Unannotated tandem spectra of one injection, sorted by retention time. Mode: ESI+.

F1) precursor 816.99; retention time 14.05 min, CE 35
{(241.86 6) (343.88 10) (345.89 14) (437.91 38) (438.87 8) (439.87 100) (440.86 16) (441.87 34) (533.91 13) (535.89 7)}

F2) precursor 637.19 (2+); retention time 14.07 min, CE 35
{(254.95 5) (314.03 7) (364.73 6) (369.00 15) (370.05 4) (498.09 100) (499.05 14) (500.04 8) (609.09 10) (627.02 11)}

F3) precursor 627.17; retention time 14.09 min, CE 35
{(369.05 98) (370.05 13) (409.00 2) (423.04 1) (480.08 4) (498.00 100) (499.00 15) (552.04 1) (609.09 17) (610.07 5)}

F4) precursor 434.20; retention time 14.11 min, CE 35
{(135.99 6) (146.98 3) (164.92 17) (165.94 1) (181.98 100) (183.02 9) (343.91 1) (344.14 2)}

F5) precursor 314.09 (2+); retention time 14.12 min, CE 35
{(129.96 100) (240.59 20) (249.49 70) (282.54 30) (305.03 15) (305.59 57) (306.00 18) (369.00 90) (370.00 17) (498.07 62)}

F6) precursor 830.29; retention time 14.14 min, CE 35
{(254.78 34) (324.94 94) (364.63 45) (364.94 41) (456.78 28) (677.86 100) (678.13 72) (679.05 43) (809.99 32) (810.99 28)}

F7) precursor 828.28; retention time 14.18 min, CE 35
{(255.06 33) (277.99 36) (306.80 32) (314.04 39) (364.61 63) (364.85 56) (659.88 38) (677.64 40) (678.05 100) (809.95 100)}

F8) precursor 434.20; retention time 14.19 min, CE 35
{(136.00 5) (146.96 4) (164.99 14) (181.92 100) (182.95 3) (343.98 1)}

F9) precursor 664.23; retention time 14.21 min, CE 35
{(210.99 24) (255.01 28) (264.86 43) (306.83 43) (307.02 45) (364.71 100) (438.56 32) (454.71 22) (496.56 20) (628.54 29)}

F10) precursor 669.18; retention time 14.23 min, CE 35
{(305.09 11) (307.10 13) (387.01 28) (418.99 11) (479.04 100) (480.08 23) (481.13 65) (519.12 16) (521.02 11) (609.06 26)}

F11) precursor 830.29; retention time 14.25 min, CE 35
{(254.93 44) (306.87 42) (324.73 40) (325.02 82) (364.32 36) (364.73 61) (456.96 47) (677.95 100) (678.83 39) (809.99 37)}

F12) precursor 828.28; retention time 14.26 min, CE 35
{(254.92 30) (306.79 26) (364.55 62) (365.63 24) (677.79 100) (678.08 73) (678.80 43) (700.71 25) (809.89 66) (810.09 73)}

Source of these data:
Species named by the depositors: Lotus japonicus
Mass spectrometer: LTQ-FT (Thermo Fisher Scientific)
Sample: tissue: stem; ecotype: B-129; organism: Lotus japonicus
Study: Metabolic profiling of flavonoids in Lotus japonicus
